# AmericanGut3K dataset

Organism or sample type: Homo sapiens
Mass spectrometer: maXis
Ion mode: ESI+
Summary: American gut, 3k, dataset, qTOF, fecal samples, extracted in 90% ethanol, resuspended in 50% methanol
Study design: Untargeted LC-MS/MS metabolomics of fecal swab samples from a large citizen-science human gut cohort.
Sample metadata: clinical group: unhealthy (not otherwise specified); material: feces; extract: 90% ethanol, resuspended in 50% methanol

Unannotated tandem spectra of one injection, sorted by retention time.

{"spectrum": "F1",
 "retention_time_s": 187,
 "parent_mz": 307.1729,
 "mz": [210.114, 188.102, 178.116, 177.112, 175.095, 166.089, 144.076, 133.086, 102.069, 89.061],
 "rel": [12, 36, 9, 37, 10, 48, 74, 84, 14, 100]}

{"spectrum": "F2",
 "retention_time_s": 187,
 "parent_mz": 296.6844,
 "mz": [199.123, 177.111, 155.099, 146.094, 133.085, 124.081, 111.072, 102.067, 89.060, 80.056],
 "rel": [5, 34, 25, 11, 86, 18, 6, 23, 100, 24]}

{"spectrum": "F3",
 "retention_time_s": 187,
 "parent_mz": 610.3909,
 "mz": [610.390, 608.385, 593.364, 592.362, 591.359, 265.163, 221.137, 177.111, 133.085, 89.060],
 "rel": [7, 100, 3, 14, 47, 2, 4, 11, 24, 21]}

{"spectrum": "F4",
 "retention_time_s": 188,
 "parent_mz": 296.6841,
 "mz": [199.124, 177.111, 155.099, 146.094, 133.086, 124.080, 111.075, 102.068, 89.060, 80.056],
 "rel": [6, 33, 32, 16, 84, 23, 5, 33, 100, 17]}

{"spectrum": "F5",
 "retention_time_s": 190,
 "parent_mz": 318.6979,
 "mz": [221.138, 177.111, 155.099, 146.093, 133.086, 124.081, 102.068, 90.063, 89.060, 80.056],
 "rel": [6, 36, 20, 10, 89, 18, 24, 6, 100, 21]}

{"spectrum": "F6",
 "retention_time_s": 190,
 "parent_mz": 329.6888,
 "mz": [283.175, 221.138, 210.116, 188.102, 177.112, 166.090, 144.077, 134.089, 133.086, 89.060],
 "rel": [9, 17, 10, 21, 28, 67, 73, 6, 62, 100]}

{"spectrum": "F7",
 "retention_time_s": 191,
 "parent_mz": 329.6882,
 "mz": [283.176, 221.135, 210.117, 188.100, 177.113, 166.089, 144.077, 133.086, 90.063, 89.060],
 "rel": [6, 13, 6, 22, 21, 44, 46, 49, 10, 100]}

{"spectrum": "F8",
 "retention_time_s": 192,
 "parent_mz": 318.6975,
 "mz": [221.139, 177.111, 155.098, 146.094, 134.089, 133.086, 124.081, 102.068, 89.060, 80.056],
 "rel": [9, 42, 27, 11, 7, 87, 22, 25, 100, 13]}

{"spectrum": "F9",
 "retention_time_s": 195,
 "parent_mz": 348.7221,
 "mz": [340.208, 221.138, 199.124, 177.111, 166.089, 155.099, 144.076, 133.086, 124.079, 89.060],
 "rel": [12, 19, 17, 54, 15, 26, 14, 86, 12, 100]}

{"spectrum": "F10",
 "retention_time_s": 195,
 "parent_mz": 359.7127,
 "mz": [351.199, 232.129, 210.116, 207.053, 188.103, 177.110, 166.090, 144.076, 133.085, 89.060],
 "rel": [49, 25, 35, 22, 51, 41, 58, 35, 76, 100]}

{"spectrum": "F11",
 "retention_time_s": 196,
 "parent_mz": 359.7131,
 "mz": [351.700, 351.200, 232.128, 210.118, 188.102, 177.110, 166.090, 144.077, 133.085, 89.060],
 "rel": [14, 47, 12, 18, 37, 19, 50, 37, 49, 100]}

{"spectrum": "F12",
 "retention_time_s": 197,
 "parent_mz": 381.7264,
 "mz": [373.212, 232.129, 221.138, 210.116, 188.103, 177.111, 166.090, 144.077, 133.085, 89.060],
 "rel": [57, 20, 16, 20, 52, 39, 38, 35, 79, 100]}

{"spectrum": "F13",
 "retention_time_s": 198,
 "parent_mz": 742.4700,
 "mz": [742.469, 740.463, 724.441, 723.437, 221.137, 177.111, 134.089, 133.085, 89.060, 87.045],
 "rel": [11, 100, 7, 19, 2, 10, 2, 25, 22, 4]}

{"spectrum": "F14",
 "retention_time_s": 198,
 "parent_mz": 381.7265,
 "mz": [373.213, 362.725, 232.129, 210.117, 188.103, 177.111, 166.090, 144.077, 133.086, 89.060],
 "rel": [54, 17, 23, 30, 44, 39, 59, 46, 90, 100]}

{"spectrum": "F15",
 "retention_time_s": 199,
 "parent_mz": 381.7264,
 "mz": [373.718, 373.214, 362.726, 210.117, 188.102, 177.112, 166.090, 144.077, 133.085, 89.060],
 "rel": [19, 45, 20, 22, 43, 33, 42, 29, 74, 100]}

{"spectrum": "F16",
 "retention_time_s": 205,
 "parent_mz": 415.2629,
 "mz": [243.152, 221.138, 199.124, 188.102, 177.111, 166.089, 155.098, 144.076, 133.086, 89.060],
 "rel": [14, 31, 28, 15, 70, 18, 17, 15, 87, 100]}

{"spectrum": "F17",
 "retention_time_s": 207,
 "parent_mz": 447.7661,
 "mz": [439.753, 439.252, 428.261, 221.139, 210.116, 188.104, 177.111, 166.090, 133.085, 89.060],
 "rel": [24, 61, 32, 21, 27, 33, 46, 32, 100, 87]}

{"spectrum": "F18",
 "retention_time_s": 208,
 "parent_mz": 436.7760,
 "mz": [221.138, 199.124, 188.103, 177.111, 166.091, 155.098, 133.086, 124.082, 89.061, 87.045],
 "rel": [21, 16, 18, 72, 13, 18, 100, 12, 97, 13]}

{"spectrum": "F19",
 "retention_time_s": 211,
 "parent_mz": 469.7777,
 "mz": [461.267, 254.142, 221.137, 210.118, 188.103, 177.111, 166.089, 144.076, 133.086, 89.061],
 "rel": [34, 16, 30, 24, 33, 40, 33, 15, 84, 100]}

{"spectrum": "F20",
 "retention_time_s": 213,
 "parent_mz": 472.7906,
 "mz": [243.152, 221.139, 199.126, 177.111, 155.100, 133.085, 124.081, 102.067, 89.060, 87.045],
 "rel": [11, 24, 24, 81, 24, 85, 15, 10, 100, 24]}

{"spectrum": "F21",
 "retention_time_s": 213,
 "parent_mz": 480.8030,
 "mz": [243.150, 221.138, 199.125, 177.110, 166.089, 155.098, 133.085, 102.068, 89.060, 87.045],
 "rel": [16, 29, 26, 64, 23, 30, 96, 14, 100, 21]}

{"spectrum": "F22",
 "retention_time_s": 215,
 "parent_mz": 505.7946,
 "mz": [243.153, 232.129, 221.136, 210.116, 188.104, 177.113, 166.092, 133.085, 89.060, 87.045],
 "rel": [11, 14, 13, 23, 17, 44, 21, 100, 73, 18]}

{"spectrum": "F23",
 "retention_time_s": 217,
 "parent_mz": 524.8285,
 "mz": [523.272, 265.165, 232.128, 221.137, 210.116, 199.124, 177.112, 166.089, 133.085, 89.060],
 "rel": [30, 15, 13, 23, 12, 16, 47, 13, 96, 100]}

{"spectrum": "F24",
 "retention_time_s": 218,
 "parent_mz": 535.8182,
 "mz": [535.823, 527.307, 254.141, 221.140, 188.103, 177.113, 166.091, 133.086, 89.060, 87.045],
 "rel": [52, 32, 24, 27, 29, 41, 20, 93, 100, 18]}

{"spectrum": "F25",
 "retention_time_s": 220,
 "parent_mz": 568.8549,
 "mz": [567.299, 243.152, 221.138, 210.117, 199.125, 188.103, 177.111, 166.088, 133.085, 89.061],
 "rel": [46, 15, 27, 13, 14, 22, 35, 13, 100, 75]}

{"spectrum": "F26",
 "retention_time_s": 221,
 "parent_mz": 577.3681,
 "mz": [577.368, 571.833, 571.333, 569.361, 568.862, 276.156, 221.139, 177.112, 133.085, 89.061],
 "rel": [63, 32, 71, 27, 65, 27, 24, 59, 77, 100]}

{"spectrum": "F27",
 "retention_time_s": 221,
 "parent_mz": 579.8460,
 "mz": [579.844, 571.835, 571.333, 569.360, 568.856, 254.144, 188.104, 177.111, 133.086, 89.061],
 "rel": [70, 18, 48, 26, 25, 21, 18, 29, 100, 53]}

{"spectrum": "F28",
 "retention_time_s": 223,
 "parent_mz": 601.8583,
 "mz": [601.859, 599.884, 599.380, 593.846, 593.343, 221.138, 177.111, 144.077, 133.085, 89.060],
 "rel": [100, 24, 29, 31, 35, 23, 46, 22, 62, 54]}

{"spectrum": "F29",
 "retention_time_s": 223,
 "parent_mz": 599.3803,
 "mz": [599.380, 593.843, 593.349, 591.365, 590.865, 221.139, 177.111, 166.088, 133.086, 89.061],
 "rel": [56, 26, 48, 28, 54, 34, 45, 29, 100, 73]}

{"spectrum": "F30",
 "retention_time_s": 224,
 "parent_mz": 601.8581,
 "mz": [601.862, 593.848, 593.346, 590.870, 221.138, 199.126, 177.112, 133.086, 124.080, 89.060],
 "rel": [34, 16, 19, 17, 33, 18, 64, 100, 14, 76]}

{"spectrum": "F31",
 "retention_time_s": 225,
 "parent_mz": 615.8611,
 "mz": [613.385, 232.131, 221.137, 210.116, 188.102, 177.110, 166.089, 155.098, 133.086, 89.061],
 "rel": [19, 18, 30, 20, 16, 46, 29, 15, 100, 91]}

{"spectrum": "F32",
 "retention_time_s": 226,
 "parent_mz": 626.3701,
 "mz": [624.032, 623.870, 623.032, 541.014, 221.137, 177.112, 155.099, 133.086, 124.081, 89.060],
 "rel": [23, 22, 100, 8, 15, 32, 10, 50, 9, 41]}

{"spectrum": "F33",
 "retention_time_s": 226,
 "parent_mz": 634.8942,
 "mz": [634.897, 633.340, 265.162, 243.153, 232.126, 221.135, 177.111, 166.088, 133.085, 89.060],
 "rel": [30, 23, 13, 12, 13, 19, 39, 15, 100, 79]}

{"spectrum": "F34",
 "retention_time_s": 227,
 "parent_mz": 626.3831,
 "mz": [624.033, 623.031, 622.028, 243.152, 221.138, 199.124, 177.111, 155.100, 133.085, 89.061],
 "rel": [27, 100, 7, 8, 13, 9, 23, 6, 29, 18]}

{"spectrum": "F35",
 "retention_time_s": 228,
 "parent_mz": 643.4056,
 "mz": [643.409, 637.369, 635.394, 634.896, 276.154, 221.138, 177.111, 166.094, 133.086, 89.061],
 "rel": [49, 15, 15, 17, 18, 22, 35, 18, 100, 68]}

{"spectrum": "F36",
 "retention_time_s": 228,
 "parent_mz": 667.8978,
 "mz": [667.898, 665.922, 665.420, 659.894, 659.387, 656.904, 221.139, 177.113, 133.086, 89.061],
 "rel": [100, 39, 42, 19, 31, 36, 24, 35, 65, 73]}

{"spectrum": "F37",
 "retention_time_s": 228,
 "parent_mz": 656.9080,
 "mz": [656.912, 655.355, 648.398, 309.191, 265.167, 254.136, 221.139, 177.112, 133.086, 89.060],
 "rel": [40, 45, 15, 16, 20, 15, 33, 39, 78, 100]}

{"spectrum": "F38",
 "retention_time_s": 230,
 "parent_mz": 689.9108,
 "mz": [689.914, 687.940, 687.428, 681.411, 679.426, 678.925, 177.112, 175.095, 133.084, 89.060],
 "rel": [73, 63, 30, 13, 12, 22, 24, 13, 100, 71]}

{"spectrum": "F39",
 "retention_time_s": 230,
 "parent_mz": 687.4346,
 "mz": [687.439, 681.905, 681.400, 679.937, 679.428, 678.921, 295.691, 177.111, 133.086, 89.061],
 "rel": [69, 21, 83, 20, 28, 54, 19, 47, 100, 90]}

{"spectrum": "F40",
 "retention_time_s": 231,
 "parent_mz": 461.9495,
 "mz": [199.126, 177.111, 168.108, 155.100, 146.094, 133.086, 124.080, 102.067, 89.060, 80.057],
 "rel": [20, 64, 11, 35, 14, 100, 30, 29, 89, 15]}

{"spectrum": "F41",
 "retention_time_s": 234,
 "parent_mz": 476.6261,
 "mz": [199.124, 177.111, 155.099, 146.095, 133.085, 131.070, 124.079, 102.067, 89.060, 80.056],
 "rel": [22, 49, 54, 16, 100, 11, 46, 24, 99, 13]}

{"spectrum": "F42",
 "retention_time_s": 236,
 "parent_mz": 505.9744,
 "mz": [221.139, 199.124, 177.111, 164.104, 155.098, 146.093, 133.085, 124.082, 102.068, 89.060],
 "rel": [12, 31, 50, 11, 27, 29, 100, 43, 16, 45]}

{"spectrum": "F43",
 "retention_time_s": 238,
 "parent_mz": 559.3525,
 "mz": [559.351, 542.324, 541.323, 523.312, 303.179, 259.153, 216.130, 215.126, 133.085, 89.060],
 "rel": [11, 7, 27, 14, 10, 9, 9, 100, 7, 8]}

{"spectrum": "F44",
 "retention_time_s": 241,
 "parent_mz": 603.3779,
 "mz": [603.375, 586.356, 585.349, 567.338, 347.211, 303.181, 259.153, 216.129, 215.127, 133.086],
 "rel": [20, 6, 20, 16, 7, 6, 15, 8, 100, 9]}

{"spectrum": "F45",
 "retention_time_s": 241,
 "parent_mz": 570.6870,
 "mz": [243.152, 221.138, 215.127, 210.115, 188.105, 177.110, 175.094, 166.089, 133.084, 89.060],
 "rel": [41, 36, 58, 16, 17, 81, 19, 26, 79, 100]}

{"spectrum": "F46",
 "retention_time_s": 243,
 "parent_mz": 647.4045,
 "mz": [647.401, 629.376, 611.359, 303.180, 259.152, 216.129, 215.127, 197.116, 133.086, 89.060],
 "rel": [30, 16, 12, 14, 18, 15, 100, 7, 7, 10]}

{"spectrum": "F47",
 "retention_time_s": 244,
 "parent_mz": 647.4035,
 "mz": [647.404, 629.375, 611.361, 347.205, 303.181, 259.152, 216.131, 215.127, 133.085, 89.060],
 "rel": [19, 14, 10, 7, 15, 18, 9, 100, 10, 16]}

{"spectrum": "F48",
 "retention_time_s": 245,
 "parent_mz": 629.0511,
 "mz": [466.314, 412.278, 329.145, 232.131, 221.135, 177.112, 155.097, 133.085, 131.073, 89.059],
 "rel": [28, 45, 25, 34, 89, 90, 26, 79, 24, 100]}

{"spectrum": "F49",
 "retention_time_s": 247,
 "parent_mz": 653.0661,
 "mz": [265.164, 243.156, 221.131, 199.126, 178.119, 177.110, 155.098, 133.085, 124.081, 89.061],
 "rel": [26, 29, 36, 23, 18, 75, 36, 100, 30, 84]}

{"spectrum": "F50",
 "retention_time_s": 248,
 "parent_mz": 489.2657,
 "mz": [489.273, 472.338, 355.267, 177.116, 166.087, 155.100, 133.085, 124.081, 89.060, 80.056],
 "rel": [100, 8, 9, 14, 8, 22, 25, 14, 29, 24]}

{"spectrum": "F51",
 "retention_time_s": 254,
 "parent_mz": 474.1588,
 "mz": [474.158, 325.101, 324.093, 155.101, 150.136, 146.024, 137.061, 133.084, 124.082, 89.061],
 "rel": [100, 12, 59, 13, 14, 11, 68, 23, 16, 34]}

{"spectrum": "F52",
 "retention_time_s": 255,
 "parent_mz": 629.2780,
 "mz": [629.279, 627.265, 596.372, 595.381, 427.188, 243.157, 200.136, 199.133, 133.088, 89.058],
 "rel": [100, 7, 8, 11, 7, 9, 13, 99, 23, 8]}

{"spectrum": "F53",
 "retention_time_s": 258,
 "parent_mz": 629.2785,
 "mz": [629.277, 627.264, 595.373, 243.157, 200.132, 199.131, 188.107, 177.112, 133.085, 89.059],
 "rel": [100, 3, 4, 2, 4, 40, 3, 9, 15, 9]}

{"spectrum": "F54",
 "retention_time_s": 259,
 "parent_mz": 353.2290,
 "mz": [353.229, 323.145, 309.257, 233.113, 213.123, 197.112, 178.127, 170.901, 152.075, 111.082],
 "rel": [100, 4, 7, 6, 4, 4, 4, 5, 5, 4]}

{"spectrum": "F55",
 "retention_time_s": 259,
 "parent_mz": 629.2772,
 "mz": [629.279, 627.307, 463.281, 397.258, 215.127, 199.133, 177.114, 146.092, 133.085, 89.060],
 "rel": [100, 9, 6, 6, 7, 69, 9, 10, 16, 21]}

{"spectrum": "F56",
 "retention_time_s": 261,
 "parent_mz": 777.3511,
 "mz": [777.352, 770.955, 757.460, 571.177, 559.574, 305.023, 299.138, 273.163, 229.145, 207.109],
 "rel": [100, 2, 4, 2, 2, 4, 5, 2, 8, 2]}

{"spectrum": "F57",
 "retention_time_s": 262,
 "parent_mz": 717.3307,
 "mz": [717.331, 693.424, 683.411, 243.152, 215.127, 200.137, 199.132, 177.111, 133.084, 89.061],
 "rel": [100, 2, 3, 3, 3, 4, 28, 6, 13, 8]}

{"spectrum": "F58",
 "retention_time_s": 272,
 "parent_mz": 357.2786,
 "mz": [357.282, 275.201, 257.227, 247.170, 177.162, 167.109, 155.141, 135.118, 121.106, 95.087],
 "rel": [100, 10, 10, 11, 10, 9, 8, 12, 9, 11]}

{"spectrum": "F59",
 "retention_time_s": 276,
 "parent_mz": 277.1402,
 "mz": [277.140, 256.823, 246.082, 231.179, 179.927, 162.067, 156.075, 151.085, 139.109, 95.083],
 "rel": [100, 10, 6, 11, 6, 7, 10, 10, 19, 6]}

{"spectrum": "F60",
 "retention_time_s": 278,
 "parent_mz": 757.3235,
 "mz": [757.325, 755.447, 739.432, 659.639, 300.151, 296.149, 193.074, 173.077, 161.126, 133.087],
 "rel": [100, 5, 4, 5, 4, 4, 4, 4, 5, 11]}

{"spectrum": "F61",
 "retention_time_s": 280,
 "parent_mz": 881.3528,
 "mz": [881.356, 877.495, 877.407, 647.239, 524.317, 431.141, 220.139, 219.075, 169.080, 143.104],
 "rel": [100, 4, 6, 6, 5, 6, 4, 6, 4, 4]}

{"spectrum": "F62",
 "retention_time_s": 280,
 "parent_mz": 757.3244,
 "mz": [757.332, 595.551, 393.989, 328.061, 315.131, 314.015, 302.158, 299.144, 177.113, 124.083],
 "rel": [100, 5, 5, 5, 5, 8, 5, 6, 8, 5]}

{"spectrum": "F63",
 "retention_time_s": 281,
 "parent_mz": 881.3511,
 "mz": [881.350, 878.445, 878.039, 860.372, 647.247, 473.197, 361.279, 237.147, 219.079, 179.147],
 "rel": [100, 5, 5, 6, 9, 5, 7, 5, 5, 5]}

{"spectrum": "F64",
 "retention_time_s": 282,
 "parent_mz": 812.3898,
 "mz": [812.389, 777.361, 605.281, 561.255, 433.205, 389.180, 345.152, 217.106, 173.080, 155.070],
 "rel": [74, 24, 16, 24, 75, 35, 15, 100, 88, 71]}

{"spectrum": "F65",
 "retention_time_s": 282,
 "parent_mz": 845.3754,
 "mz": [845.378, 843.482, 699.311, 611.288, 515.566, 327.200, 297.154, 210.137, 183.114, 89.060],
 "rel": [100, 4, 3, 4, 3, 3, 3, 3, 3, 4]}

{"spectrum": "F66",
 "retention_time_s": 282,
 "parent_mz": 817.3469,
 "mz": [817.347, 814.389, 813.394, 601.241, 455.189, 217.107, 173.078, 155.069],
 "rel": [100, 1, 1, 1, 1, 1, 1, 1]}

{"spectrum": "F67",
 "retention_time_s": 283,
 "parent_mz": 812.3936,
 "mz": [812.395, 778.361, 777.354, 649.309, 561.258, 433.203, 389.174, 217.106, 173.079, 155.071],
 "rel": [86, 19, 38, 24, 16, 91, 38, 100, 87, 92]}

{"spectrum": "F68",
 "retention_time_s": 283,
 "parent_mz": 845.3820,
 "mz": [845.378, 620.379, 449.189, 445.225, 436.136, 371.265, 199.126, 151.079, 125.060, 109.104],
 "rel": [100, 6, 5, 6, 6, 6, 8, 5, 5, 5]}

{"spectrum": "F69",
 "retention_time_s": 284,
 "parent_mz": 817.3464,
 "mz": [817.347, 814.558, 813.561, 390.275, 389.267, 373.264, 372.259, 371.258, 354.248, 353.247],
 "rel": [100, 7, 5, 4, 8, 5, 23, 73, 6, 18]}

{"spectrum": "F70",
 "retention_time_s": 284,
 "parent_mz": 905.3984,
 "mz": [905.398, 902.458, 760.352, 689.322, 473.197, 434.205, 433.199, 217.104, 155.067],
 "rel": [100, 1, 1, 1, 1, 1, 1, 1, 1]}

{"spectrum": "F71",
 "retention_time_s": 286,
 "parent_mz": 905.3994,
 "mz": [905.398, 901.438, 817.364, 689.295, 433.208, 431.272, 355.261, 173.083, 155.070, 133.085],
 "rel": [100, 1, 1, 1, 1, 1, 1, 1, 1, 1]}

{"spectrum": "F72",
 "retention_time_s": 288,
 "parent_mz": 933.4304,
 "mz": [933.428, 931.408, 699.337, 635.785, 431.274, 424.373, 361.210, 149.131, 131.084, 129.068],
 "rel": [100, 2, 2, 2, 5, 2, 2, 2, 3, 3]}

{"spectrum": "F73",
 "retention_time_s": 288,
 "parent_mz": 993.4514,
 "mz": [993.450, 989.540, 588.287, 585.312, 581.885, 373.260, 218.111, 217.100, 211.041, 151.073],
 "rel": [100, 6, 4, 5, 4, 5, 4, 4, 4, 4]}

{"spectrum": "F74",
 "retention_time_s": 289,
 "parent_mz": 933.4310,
 "mz": [933.427, 931.424, 930.351, 881.518, 577.317, 528.240, 511.693, 373.277, 357.301, 343.141],
 "rel": [100, 5, 6, 4, 4, 4, 4, 4, 4, 4]}

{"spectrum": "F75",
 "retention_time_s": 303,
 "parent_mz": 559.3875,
 "mz": [559.389, 542.362, 541.357, 303.214, 221.137, 177.110, 172.140, 171.137, 133.085, 89.061],
 "rel": [14, 9, 24, 2, 2, 3, 10, 100, 7, 5]}

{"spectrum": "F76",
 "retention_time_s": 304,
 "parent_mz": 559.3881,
 "mz": [559.388, 543.366, 542.362, 541.359, 303.216, 177.110, 172.140, 171.137, 133.086, 89.060],
 "rel": [17, 1, 7, 27, 2, 3, 11, 100, 6, 4]}

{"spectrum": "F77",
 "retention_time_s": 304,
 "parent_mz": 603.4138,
 "mz": [603.415, 586.387, 585.385, 463.254, 221.137, 177.110, 172.141, 171.137, 133.086, 89.061],
 "rel": [16, 4, 13, 1, 1, 1, 11, 100, 5, 7]}

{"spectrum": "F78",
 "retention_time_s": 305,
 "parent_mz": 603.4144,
 "mz": [603.414, 587.391, 586.388, 585.385, 303.215, 177.112, 172.141, 171.137, 133.086, 89.061],
 "rel": [25, 2, 6, 24, 2, 3, 10, 100, 7, 5]}

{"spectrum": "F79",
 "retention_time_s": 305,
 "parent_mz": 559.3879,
 "mz": [559.389, 542.361, 541.359, 177.111, 172.141, 171.137, 133.085, 89.060],
 "rel": [9, 5, 16, 2, 10, 100, 5, 6]}

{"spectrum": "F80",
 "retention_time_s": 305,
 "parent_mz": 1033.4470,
 "mz": [1033.446, 1030.484, 1029.488, 817.345, 415.276, 390.194, 389.176, 218.113, 217.109, 155.069],
 "rel": [100, 2, 4, 2, 2, 2, 1, 2, 2, 3]}

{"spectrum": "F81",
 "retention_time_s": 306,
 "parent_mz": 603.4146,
 "mz": [603.415, 587.388, 586.388, 585.385, 303.216, 177.111, 172.140, 171.137, 133.085, 89.060],
 "rel": [26, 2, 8, 25, 2, 3, 11, 100, 7, 5]}

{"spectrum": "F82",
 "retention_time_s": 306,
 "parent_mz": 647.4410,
 "mz": [647.441, 630.413, 629.412, 507.276, 215.163, 177.111, 172.141, 171.137, 133.086, 89.060],
 "rel": [21, 4, 14, 2, 2, 2, 10, 100, 6, 6]}

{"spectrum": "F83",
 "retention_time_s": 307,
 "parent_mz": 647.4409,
 "mz": [647.441, 630.415, 629.411, 507.278, 303.216, 177.112, 172.141, 171.137, 133.085, 89.060],
 "rel": [22, 4, 15, 2, 2, 3, 10, 100, 8, 6]}

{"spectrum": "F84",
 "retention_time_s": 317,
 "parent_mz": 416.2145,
 "mz": [416.216, 281.141, 221.153, 136.081, 135.080, 133.063, 129.054, 120.089, 119.085, 118.089],
 "rel": [5, 3, 2, 2, 17, 3, 3, 16, 100, 2]}

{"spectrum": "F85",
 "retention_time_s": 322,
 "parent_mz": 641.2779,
 "mz": [641.277, 639.299, 581.267, 579.283, 521.233, 519.272, 313.271, 199.147, 117.071, 89.065],
 "rel": [100, 63, 12, 15, 15, 10, 6, 19, 6, 7]}

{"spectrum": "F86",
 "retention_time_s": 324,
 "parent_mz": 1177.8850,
 "mz": [787.601, 786.597, 785.593, 376.293, 375.289, 359.285, 358.282, 357.278, 339.268, 275.199],
 "rel": [4, 17, 33, 3, 10, 3, 26, 100, 3, 2]}

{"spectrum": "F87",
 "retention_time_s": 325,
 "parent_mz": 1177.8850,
 "mz": [787.600, 786.597, 785.594, 376.292, 375.289, 359.285, 358.282, 357.278, 339.268, 275.201],
 "rel": [4, 16, 30, 2, 10, 3, 25, 100, 3, 2]}

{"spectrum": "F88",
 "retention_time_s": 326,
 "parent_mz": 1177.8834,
 "mz": [787.598, 786.595, 785.593, 376.292, 375.289, 359.285, 358.281, 357.278, 339.266, 275.198],
 "rel": [4, 15, 32, 3, 10, 4, 24, 100, 3, 2]}

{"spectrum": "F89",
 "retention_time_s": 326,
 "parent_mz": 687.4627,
 "mz": [685.339, 684.473, 358.280, 357.277, 357.146, 324.261, 323.257, 201.160, 181.123, 119.083],
 "rel": [6, 8, 24, 100, 14, 6, 21, 8, 11, 6]}

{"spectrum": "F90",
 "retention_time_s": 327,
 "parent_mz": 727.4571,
 "mz": [725.336, 724.317, 433.292, 416.286, 415.282, 358.281, 357.279, 323.257, 133.085, 89.061],
 "rel": [11, 15, 26, 31, 100, 9, 12, 19, 9, 8]}

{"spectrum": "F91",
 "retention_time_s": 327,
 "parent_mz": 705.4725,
 "mz": [376.292, 375.288, 359.283, 358.281, 357.277, 339.268, 275.196, 243.211, 215.180, 149.132],
 "rel": [3, 11, 4, 26, 100, 6, 2, 3, 3, 3]}

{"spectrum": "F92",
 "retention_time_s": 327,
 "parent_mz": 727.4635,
 "mz": [725.343, 724.334, 434.293, 433.294, 416.285, 415.281, 358.279, 357.283, 323.256, 89.060],
 "rel": [3, 3, 7, 17, 23, 100, 4, 6, 5, 3]}

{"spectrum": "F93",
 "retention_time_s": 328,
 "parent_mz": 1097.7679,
 "mz": [787.596, 786.596, 785.594, 376.291, 375.290, 359.286, 358.281, 357.278, 339.268, 247.169],
 "rel": [5, 20, 36, 4, 9, 3, 26, 100, 6, 3]}

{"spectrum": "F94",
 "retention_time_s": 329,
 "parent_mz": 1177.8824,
 "mz": [787.601, 786.597, 785.593, 376.292, 375.289, 359.285, 358.281, 357.278, 339.267, 215.178],
 "rel": [6, 24, 44, 3, 14, 3, 23, 100, 5, 2]}

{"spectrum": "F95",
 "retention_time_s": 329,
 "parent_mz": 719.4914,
 "mz": [375.286, 373.274, 359.284, 358.282, 357.279, 356.269, 355.263, 339.266, 337.251, 215.178],
 "rel": [8, 15, 5, 24, 100, 4, 17, 5, 5, 6]}

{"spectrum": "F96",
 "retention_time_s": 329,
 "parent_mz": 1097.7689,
 "mz": [787.596, 786.596, 785.593, 376.293, 375.289, 359.285, 358.282, 357.278, 339.267, 221.153],
 "rel": [4, 22, 41, 4, 9, 3, 21, 100, 6, 3]}

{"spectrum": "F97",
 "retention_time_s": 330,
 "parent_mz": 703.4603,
 "mz": [374.275, 373.273, 358.278, 357.279, 356.267, 355.263, 338.255, 337.252, 319.240, 213.164],
 "rel": [20, 87, 10, 70, 24, 100, 7, 24, 7, 8]}

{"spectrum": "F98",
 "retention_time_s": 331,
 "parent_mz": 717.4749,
 "mz": [375.281, 374.277, 373.273, 357.277, 356.266, 355.262, 338.254, 337.252, 319.236, 213.163],
 "rel": [5, 27, 100, 24, 28, 98, 13, 29, 5, 4]}

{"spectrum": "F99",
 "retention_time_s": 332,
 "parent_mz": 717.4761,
 "mz": [374.276, 373.272, 357.271, 356.266, 355.262, 337.249, 319.243, 243.177, 231.175, 213.167],
 "rel": [30, 100, 9, 29, 96, 24, 6, 6, 6, 6]}

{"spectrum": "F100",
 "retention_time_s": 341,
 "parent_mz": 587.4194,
 "mz": [587.420, 570.393, 569.389, 243.194, 201.175, 200.172, 199.169, 177.112, 133.085, 89.060],
 "rel": [13, 6, 14, 1, 1, 12, 100, 2, 5, 4]}

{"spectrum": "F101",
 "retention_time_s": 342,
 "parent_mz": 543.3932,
 "mz": [543.393, 527.371, 526.368, 525.364, 201.176, 200.171, 199.169, 177.111, 133.086, 89.060],
 "rel": [8, 1, 5, 15, 1, 12, 100, 2, 4, 3]}

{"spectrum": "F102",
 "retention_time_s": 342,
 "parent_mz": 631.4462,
 "mz": [631.446, 615.428, 614.418, 613.416, 463.252, 200.172, 199.169, 177.111, 133.086, 89.060],
 "rel": [19, 1, 5, 14, 1, 12, 100, 2, 6, 5]}

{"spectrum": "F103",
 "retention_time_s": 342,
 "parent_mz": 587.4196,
 "mz": [587.420, 571.397, 570.394, 569.389, 331.247, 200.172, 199.168, 177.111, 133.085, 89.061],
 "rel": [20, 2, 7, 23, 2, 13, 100, 3, 5, 5]}

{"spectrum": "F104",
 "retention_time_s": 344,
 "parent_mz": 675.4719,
 "mz": [675.471, 658.448, 657.439, 507.276, 331.251, 200.172, 199.169, 177.113, 133.085, 89.060],
 "rel": [20, 4, 10, 2, 2, 13, 100, 2, 7, 6]}

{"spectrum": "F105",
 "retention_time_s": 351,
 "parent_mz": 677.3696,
 "mz": [677.373, 674.866, 674.400, 652.219, 601.488, 600.471, 515.324, 177.111, 133.082, 89.061],
 "rel": [100, 9, 10, 10, 9, 20, 15, 21, 13, 11]}

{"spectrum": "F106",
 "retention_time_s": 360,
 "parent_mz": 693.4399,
 "mz": [693.443, 691.463, 690.456, 690.425, 644.400, 641.922, 637.321, 515.300, 177.110, 89.060],
 "rel": [100, 9, 11, 9, 9, 7, 9, 7, 7, 11]}

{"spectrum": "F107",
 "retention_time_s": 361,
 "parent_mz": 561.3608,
 "mz": [561.361, 558.332, 513.332, 512.823, 512.327, 509.849, 199.125, 177.114, 133.089, 89.060],
 "rel": [100, 6, 9, 16, 32, 8, 7, 6, 6, 6]}

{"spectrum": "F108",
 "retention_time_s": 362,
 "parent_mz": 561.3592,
 "mz": [561.361, 559.377, 558.374, 513.336, 512.827, 512.321, 509.858, 501.827, 221.138, 133.083],
 "rel": [100, 10, 6, 13, 38, 68, 15, 5, 6, 11]}

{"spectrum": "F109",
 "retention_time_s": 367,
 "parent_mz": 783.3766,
 "mz": [783.377, 781.401, 780.479, 779.510, 732.453, 723.348, 721.380, 541.320, 481.299, 133.084],
 "rel": [100, 69, 13, 10, 9, 12, 20, 10, 12, 9]}

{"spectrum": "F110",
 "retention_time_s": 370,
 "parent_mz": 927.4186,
 "mz": [927.419, 925.559, 925.438, 923.564, 868.394, 867.400, 848.624, 747.365, 199.130, 185.132],
 "rel": [100, 14, 27, 9, 10, 30, 9, 6, 9, 8]}

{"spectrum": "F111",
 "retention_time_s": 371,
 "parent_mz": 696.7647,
 "mz": [696.763, 695.107, 694.776, 637.315, 577.301, 247.203, 177.112, 144.076, 133.085, 89.060],
 "rel": [100, 64, 66, 59, 26, 33, 50, 31, 68, 67]}

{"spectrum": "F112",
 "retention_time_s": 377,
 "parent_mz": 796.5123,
 "mz": [796.512, 793.978, 793.482, 792.555, 595.330, 228.203, 227.200],
 "rel": [100, 2, 1, 2, 3, 2, 2]}

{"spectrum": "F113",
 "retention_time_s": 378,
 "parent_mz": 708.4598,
 "mz": [708.460, 705.426, 507.278],
 "rel": [100, 1, 3]}

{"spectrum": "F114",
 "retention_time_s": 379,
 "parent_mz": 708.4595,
 "mz": [708.460, 507.279],
 "rel": [100, 3]}

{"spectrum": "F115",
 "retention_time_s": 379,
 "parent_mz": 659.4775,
 "mz": [659.478, 642.452, 641.448, 463.251, 229.207, 228.203, 227.200, 177.111, 133.086, 89.061],
 "rel": [18, 3, 10, 2, 2, 16, 100, 3, 5, 6]}

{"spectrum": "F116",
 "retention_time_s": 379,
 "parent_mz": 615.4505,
 "mz": [615.451, 598.424, 597.421, 419.225, 229.207, 228.203, 227.200, 177.112, 133.086, 89.060],
 "rel": [14, 4, 13, 2, 2, 14, 100, 2, 6, 4]}

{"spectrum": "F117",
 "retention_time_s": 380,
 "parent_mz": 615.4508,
 "mz": [615.451, 598.424, 597.421, 229.207, 228.203, 227.200, 221.137, 177.112, 133.085, 89.060],
 "rel": [20, 6, 18, 2, 17, 100, 2, 3, 6, 4]}

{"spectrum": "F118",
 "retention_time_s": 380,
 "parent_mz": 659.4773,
 "mz": [659.477, 642.450, 641.448, 597.422, 463.252, 228.203, 227.200, 177.111, 133.085, 89.060],
 "rel": [18, 4, 10, 2, 2, 18, 100, 2, 6, 5]}
